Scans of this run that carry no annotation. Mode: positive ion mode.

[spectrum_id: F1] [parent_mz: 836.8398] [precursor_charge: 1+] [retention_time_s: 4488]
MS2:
(98.0799, 44)
(137.9911, 39)
(160.9430, 49)
(184.0729, 999)
(185.0763, 104)
(186.0738, 54)
(253.2274, 39)
(263.7869, 47)
(319.6835, 51)
(407.7943, 50)
(430.1530, 48)
(444.8031, 54)
(610.1784, 47)

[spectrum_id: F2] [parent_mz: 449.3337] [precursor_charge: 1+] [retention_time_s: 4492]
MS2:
(137.1243, 105)
(141.0808, 239)
(183.1339, 76)
(214.0992, 90)
(239.2351, 55)
(241.0820, 100)
(245.1852, 64)
(260.9958, 60)
(289.1426, 122)
(290.1109, 183)
(291.2426, 353)
(308.2927, 144)
(309.2386, 75)
(347.3606, 89)
(348.1103, 55)
(361.3764, 91)
(364.8381, 69)
(371.3585, 80)
(389.3750, 181)
(390.3436, 187)
(391.2533, 195)
(399.1416, 54)
(404.4709, 75)
(407.2542, 173)
(415.1934, 52)
(422.3213, 57)
(431.4097, 999)
(432.3146, 309)

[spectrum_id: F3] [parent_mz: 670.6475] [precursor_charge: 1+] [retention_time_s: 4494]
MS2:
(152.0631, 76)
(287.1699, 74)
(293.1882, 65)
(296.1826, 136)
(313.3102, 176)
(356.3715, 101)
(367.3518, 77)
(385.3121, 114)
(449.2672, 105)
(480.4445, 84)
(486.3461, 65)
(514.7311, 67)
(523.5404, 140)
(526.2784, 66)
(551.5640, 109)
(564.6022, 67)
(566.3675, 78)
(572.5745, 130)
(581.5318, 84)
(585.4486, 98)
(593.6010, 93)
(609.4449, 68)
(625.5363, 172)
(634.5693, 69)
(638.3663, 65)
(652.6212, 999)
(653.4760, 578)
(666.1002, 64)

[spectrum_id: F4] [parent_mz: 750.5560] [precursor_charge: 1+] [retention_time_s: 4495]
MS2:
(184.1154, 134)
(361.3523, 272)
(364.3881, 567)
(365.3230, 235)
(366.2407, 125)
(386.2505, 206)
(387.3231, 258)
(390.3618, 915)
(391.1642, 74)
(453.5384, 92)
(459.3590, 96)
(514.6106, 120)
(565.4688, 78)
(607.6851, 88)
(609.5323, 705)
(628.5405, 85)
(651.7179, 110)
(652.7114, 85)
(677.8157, 75)
(690.2859, 162)
(691.4548, 73)
(692.6349, 91)
(704.5186, 79)
(705.5841, 199)
(707.6249, 573)
(708.7445, 86)
(732.5079, 999)
(733.6292, 203)

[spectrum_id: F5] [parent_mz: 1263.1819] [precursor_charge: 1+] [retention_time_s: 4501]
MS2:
(523.7732, 166)
(931.8000, 495)
(951.0358, 130)
(1009.6814, 371)
(1119.1454, 238)
(1185.8345, 527)
(1201.1746, 354)
(1204.0681, 415)
(1205.4229, 700)
(1218.5747, 735)
(1233.2729, 582)
(1234.0192, 88)
(1245.5223, 999)

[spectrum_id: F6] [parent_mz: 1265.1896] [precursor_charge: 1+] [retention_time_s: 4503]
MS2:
(425.4889, 33)
(449.5249, 40)
(464.7770, 39)
(477.6629, 50)
(489.4775, 21)
(532.3795, 24)
(600.6691, 25)
(645.7654, 29)
(680.0231, 30)
(701.7482, 27)
(769.9567, 21)
(806.0094, 23)
(819.8774, 35)
(830.2761, 21)
(851.9048, 22)
(893.9486, 25)
(900.9421, 23)
(918.7780, 24)
(955.0164, 27)
(960.0504, 32)
(1056.1638, 32)
(1092.3220, 29)
(1152.1301, 26)
(1179.9564, 22)
(1204.5911, 29)
(1246.4255, 93)
(1247.5516, 235)
(1248.3689, 999)

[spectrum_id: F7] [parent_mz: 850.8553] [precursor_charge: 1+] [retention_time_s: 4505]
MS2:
(202.2076, 782)
(323.3719, 955)
(378.9774, 948)
(399.8346, 979)
(421.7607, 999)
(483.2915, 914)
(495.4558, 972)
(548.9871, 939)
(707.4714, 776)

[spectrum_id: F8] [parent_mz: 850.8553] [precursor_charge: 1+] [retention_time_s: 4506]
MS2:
(368.4369, 139)
(393.3288, 198)
(395.4273, 155)
(423.4899, 142)
(438.4402, 224)
(479.5512, 153)
(508.5024, 534)
(522.5931, 330)
(525.4199, 154)
(532.3613, 141)
(535.5879, 170)
(536.6851, 401)
(551.7111, 162)
(552.6608, 478)
(553.4142, 135)
(564.7610, 182)
(578.5498, 492)
(579.7229, 154)
(585.5612, 135)
(629.5486, 169)
(652.4834, 138)
(719.5243, 229)
(721.8005, 233)
(791.9771, 233)
(793.6089, 999)
(813.6808, 136)
(832.8977, 140)
(834.7424, 417)

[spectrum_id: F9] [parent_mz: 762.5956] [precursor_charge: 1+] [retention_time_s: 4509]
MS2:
(183.9871, 999)
(185.1070, 98)
(185.9991, 32)
(378.3051, 32)
(577.5946, 52)
(663.6168, 24)
(744.4194, 35)
(745.6595, 110)

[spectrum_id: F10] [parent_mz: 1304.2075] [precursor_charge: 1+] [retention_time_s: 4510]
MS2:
(375.1027, 98)
(641.7891, 88)
(822.8740, 160)
(849.6403, 196)
(914.5283, 183)
(1063.1074, 146)
(1158.4901, 93)
(1194.4822, 129)
(1208.5576, 161)
(1217.3853, 176)
(1243.6007, 48)
(1244.5089, 204)
(1252.2428, 190)
(1257.9303, 150)
(1259.4858, 53)
(1261.5184, 285)
(1263.3359, 203)
(1264.5112, 76)
(1269.6633, 143)
(1273.6757, 98)
(1276.4150, 137)
(1287.4253, 999)
(1288.4844, 190)

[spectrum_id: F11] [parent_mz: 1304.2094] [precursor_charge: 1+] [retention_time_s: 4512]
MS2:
(435.3807, 127)
(753.6030, 59)
(813.5785, 134)
(935.5546, 73)
(943.7526, 191)
(957.4968, 72)
(985.9263, 84)
(1037.1526, 47)
(1051.9905, 67)
(1181.4811, 409)
(1215.5747, 76)
(1216.5798, 184)
(1219.0432, 94)
(1234.4047, 130)
(1238.4647, 201)
(1244.7035, 217)
(1246.1804, 213)
(1258.4955, 71)
(1266.2977, 260)
(1268.8286, 183)
(1273.3378, 282)
(1285.4227, 299)
(1286.4519, 999)

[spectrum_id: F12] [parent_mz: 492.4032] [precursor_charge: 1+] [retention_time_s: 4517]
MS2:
(270.1451, 20)
(432.4842, 27)
(434.3001, 37)
(447.3258, 999)
(448.0917, 33)
(457.3770, 21)
(474.3958, 147)
(475.3982, 52)
(483.9166, 23)

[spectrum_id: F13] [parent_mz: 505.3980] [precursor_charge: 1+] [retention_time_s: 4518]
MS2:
(167.2130, 42)
(193.2075, 57)
(276.1735, 46)
(281.8821, 55)
(310.2169, 66)
(347.3056, 50)
(364.3070, 135)
(375.4438, 58)
(377.4460, 44)
(387.2152, 58)
(417.3866, 64)
(429.4453, 46)
(431.2950, 76)
(445.3365, 226)
(446.6965, 54)
(447.3492, 140)
(449.2101, 44)
(452.2273, 37)
(463.4320, 79)
(464.2870, 46)
(469.5363, 120)
(471.3674, 79)
(478.2999, 60)
(487.4575, 901)
(488.4230, 208)
(497.1746, 221)
(501.1924, 49)
(505.4033, 999)

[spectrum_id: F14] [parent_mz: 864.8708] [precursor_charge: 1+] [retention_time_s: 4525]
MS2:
(269.0732, 149)
(291.1245, 201)
(395.3769, 406)
(480.6941, 262)
(508.4965, 307)
(525.1771, 172)
(536.5621, 266)
(567.2236, 207)
(569.4430, 192)
(573.6007, 190)
(603.6068, 153)
(609.7070, 217)
(613.7498, 154)
(680.6633, 355)
(681.5089, 196)
(683.4839, 928)
(735.0802, 400)
(749.4967, 157)
(767.7207, 329)
(777.8564, 204)
(780.3650, 382)
(783.6559, 265)
(807.5012, 999)
(829.6968, 328)
(831.7251, 184)
(847.3717, 213)
(849.0649, 344)
(857.2618, 334)

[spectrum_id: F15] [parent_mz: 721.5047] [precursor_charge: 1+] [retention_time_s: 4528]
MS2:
(91.8602, 40)
(103.0542, 35)
(120.8507, 43)
(184.0729, 999)
(185.0770, 91)
(249.1125, 39)
(282.9659, 41)
(286.2506, 45)
(474.9882, 39)
(604.4780, 44)
(623.9498, 36)
(630.2353, 40)
(693.1081, 41)

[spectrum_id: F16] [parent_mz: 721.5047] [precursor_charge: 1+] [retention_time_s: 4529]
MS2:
(184.1006, 636)
(233.1453, 96)
(306.1582, 119)
(307.2451, 150)
(337.3224, 173)
(382.4411, 148)
(387.3856, 208)
(389.2398, 95)
(437.3635, 137)
(454.4828, 125)
(482.5363, 95)
(534.4249, 94)
(547.3605, 132)
(578.6506, 165)
(580.6752, 674)
(595.4572, 203)
(600.4013, 127)
(621.5684, 137)
(634.8274, 92)
(647.5212, 177)
(661.7035, 257)
(662.7612, 114)
(663.5670, 133)
(665.5778, 92)
(684.9869, 94)
(687.5813, 141)
(702.7260, 424)
(703.9481, 999)

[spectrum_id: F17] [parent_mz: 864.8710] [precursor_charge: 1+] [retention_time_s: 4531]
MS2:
(208.9884, 220)
(267.0625, 189)
(292.3392, 315)
(384.0204, 224)
(393.3295, 155)
(507.6855, 161)
(535.5450, 198)
(590.5725, 197)
(591.3621, 270)
(602.3650, 259)
(605.7043, 298)
(675.6133, 180)
(679.5072, 373)
(690.0363, 246)
(700.2852, 172)
(768.8170, 159)
(776.6733, 285)
(777.6157, 220)
(782.8063, 155)
(788.9631, 209)
(794.2115, 356)
(804.9333, 549)
(806.5557, 243)
(829.2750, 306)
(829.8889, 185)
(846.5001, 999)
(847.7722, 679)
(849.8048, 200)

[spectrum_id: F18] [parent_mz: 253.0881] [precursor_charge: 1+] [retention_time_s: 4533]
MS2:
(127.1238, 23)
(137.1621, 94)
(138.0912, 35)
(147.1145, 38)
(151.1042, 72)
(153.0854, 85)
(155.0238, 27)
(165.1265, 61)
(169.0593, 95)
(170.1230, 29)
(175.2062, 92)
(177.0244, 215)
(179.0773, 51)
(183.2025, 90)
(185.0086, 40)
(189.0523, 36)
(193.0799, 477)
(194.1808, 34)
(195.0921, 107)
(196.2015, 20)
(197.2281, 130)
(207.1791, 48)
(208.1459, 45)
(209.2019, 60)
(211.0236, 960)
(217.2081, 188)
(224.2329, 33)
(235.1813, 999)

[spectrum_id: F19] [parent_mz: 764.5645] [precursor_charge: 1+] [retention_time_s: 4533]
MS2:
(91.0540, 30)
(93.0701, 26)
(95.0855, 37)
(102.1277, 155)
(119.0850, 21)
(121.1013, 26)
(124.9999, 22)
(131.0858, 24)
(184.0731, 999)
(185.0768, 250)
(186.0774, 128)
(239.2367, 28)
(313.2738, 31)
(623.5009, 311)

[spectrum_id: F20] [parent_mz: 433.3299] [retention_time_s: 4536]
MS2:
(99.0811, 22)
(208.9217, 96)
(210.9052, 117)
(212.8273, 21)
(289.1357, 29)
(319.0060, 149)
(320.9010, 999)
(321.9199, 33)
(322.9393, 857)
(397.2544, 24)
(415.4957, 108)
(416.3873, 35)

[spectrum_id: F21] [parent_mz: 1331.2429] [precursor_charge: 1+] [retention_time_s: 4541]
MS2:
(341.4133, 48)
(465.2669, 43)
(484.5091, 34)
(491.5187, 49)
(532.5952, 30)
(544.7237, 34)
(545.6804, 45)
(682.8376, 35)
(688.8493, 33)
(721.8947, 35)
(735.8397, 43)
(809.8074, 34)
(818.9749, 58)
(885.9017, 31)
(973.0376, 41)
(1029.7424, 36)
(1053.1829, 32)
(1054.1598, 40)
(1096.8892, 53)
(1123.3484, 31)
(1159.4606, 33)
(1167.2069, 49)
(1191.2866, 48)
(1233.3601, 77)
(1247.0679, 33)
(1313.8302, 95)
(1314.7915, 64)
(1315.4569, 999)

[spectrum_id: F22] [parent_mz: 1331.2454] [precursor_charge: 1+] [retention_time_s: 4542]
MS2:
(753.6558, 784)
(1134.1772, 364)
(1258.5028, 511)
(1273.1366, 888)
(1288.8137, 251)
(1295.2450, 999)
(1313.7592, 239)
(1314.5320, 245)
(1315.4216, 495)

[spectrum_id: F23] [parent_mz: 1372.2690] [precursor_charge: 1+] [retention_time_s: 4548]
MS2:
(596.1873, 182)
(819.2583, 72)
(828.6765, 189)
(872.5856, 151)
(890.5581, 155)
(937.3796, 150)
(993.6204, 325)
(1005.8995, 77)
(1025.1815, 416)
(1040.1383, 227)
(1092.0151, 158)
(1094.6876, 147)
(1199.0150, 198)
(1236.9670, 289)
(1309.5547, 583)
(1314.4188, 357)
(1315.6227, 149)
(1318.7379, 220)
(1319.5231, 111)
(1327.6521, 279)
(1328.3397, 186)
(1330.1674, 309)
(1338.3350, 182)
(1354.6934, 999)
(1355.6946, 616)

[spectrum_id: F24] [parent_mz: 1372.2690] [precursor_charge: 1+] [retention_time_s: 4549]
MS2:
(329.2103, 87)
(613.6049, 259)
(732.4618, 416)
(922.9209, 222)
(1003.8800, 999)
(1145.1737, 379)
(1186.1667, 229)
(1286.3363, 411)
(1287.6765, 344)
(1306.3416, 368)
(1308.2484, 623)
(1312.5353, 323)
(1315.9607, 332)
(1317.4034, 143)
(1318.4611, 347)
(1337.1958, 289)
(1354.3862, 568)

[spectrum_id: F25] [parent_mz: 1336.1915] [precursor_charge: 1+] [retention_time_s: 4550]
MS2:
(114.1032, 132)
(117.9307, 112)
(237.8781, 143)
(249.1691, 150)
(251.7672, 136)
(343.1317, 139)
(411.2110, 145)
(482.5027, 122)
(549.5931, 136)
(567.2812, 138)
(582.6547, 120)
(634.9459, 154)
(793.7851, 126)
(838.7009, 166)
(924.5832, 170)
(1167.5342, 122)
(1167.8102, 167)
(1168.5983, 140)
(1184.0464, 192)
(1247.2246, 162)
(1298.0671, 378)
(1302.3115, 150)
(1336.2030, 999)

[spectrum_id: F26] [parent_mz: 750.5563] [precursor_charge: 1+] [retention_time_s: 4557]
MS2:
(184.0280, 84)
(311.3566, 71)
(361.3472, 286)
(364.2996, 274)
(365.3634, 503)
(366.2777, 285)
(385.4106, 83)
(386.2250, 149)
(387.3228, 146)
(390.3691, 989)
(392.4258, 133)
(410.2820, 61)
(412.4437, 64)
(426.3080, 64)
(536.5325, 79)
(545.7076, 72)
(587.6626, 110)
(609.7211, 999)
(648.8619, 84)
(651.6393, 100)
(652.7479, 79)
(673.7365, 85)
(674.6503, 81)
(690.7302, 91)
(705.8070, 79)
(707.6948, 304)
(732.6703, 524)
(733.4918, 153)

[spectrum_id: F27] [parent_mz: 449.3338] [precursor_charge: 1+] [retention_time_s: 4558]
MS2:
(142.0759, 166)
(151.0126, 79)
(179.1194, 50)
(207.1425, 62)
(279.3079, 56)
(288.9788, 126)
(290.0898, 335)
(291.1614, 451)
(303.9275, 48)
(308.2001, 47)
(309.3331, 128)
(311.0045, 54)
(318.2012, 47)
(335.3086, 117)
(343.2462, 72)
(347.2680, 109)
(348.3497, 76)
(361.3076, 46)
(363.2700, 66)
(389.2778, 336)
(391.2302, 167)
(402.9424, 123)
(404.4674, 59)
(407.9383, 107)
(413.3365, 115)
(431.3481, 999)
(432.1566, 100)
(441.0210, 64)

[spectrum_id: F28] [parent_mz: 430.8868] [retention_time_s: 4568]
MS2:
(208.9960, 92)
(210.9229, 53)
(318.9326, 541)
(320.8813, 999)
(343.2020, 30)

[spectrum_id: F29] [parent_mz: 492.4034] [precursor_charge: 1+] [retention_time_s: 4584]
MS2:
(171.0385, 33)
(407.1479, 36)
(416.3895, 20)
(432.4255, 42)
(434.4835, 32)
(447.4469, 999)
(457.4930, 22)
(474.4499, 124)
(475.3153, 45)

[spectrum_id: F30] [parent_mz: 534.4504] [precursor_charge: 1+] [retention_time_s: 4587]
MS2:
(194.1092, 58)
(221.0647, 77)
(304.1439, 47)
(346.1773, 54)
(395.1470, 85)
(415.3842, 73)
(421.3894, 49)
(422.4225, 148)
(446.1836, 97)
(447.4310, 53)
(449.3378, 83)
(458.4071, 69)
(460.4968, 140)
(461.4113, 56)
(462.2624, 101)
(474.4046, 104)
(475.3751, 162)
(476.2936, 258)
(477.4064, 106)
(489.4442, 228)
(491.4795, 65)
(493.3673, 47)
(498.5925, 157)
(504.8482, 54)
(506.4857, 102)
(512.9382, 101)
(516.4584, 999)
(517.5000, 407)

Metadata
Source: Mus musculus
Mass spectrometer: LTQ Orbitrap Velos
Run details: method: LC-MS/MS lipidomics, positive mode, C18 150 mm; material: brain cortex; strain: C57BL/6J; time: 2 days; treatment: West Nile virus E218A mutant; extract: MPLEx chloroform/methanol, lipid phase
Title: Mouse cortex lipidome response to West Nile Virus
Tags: omics, lipidomics, WNV
MassIVE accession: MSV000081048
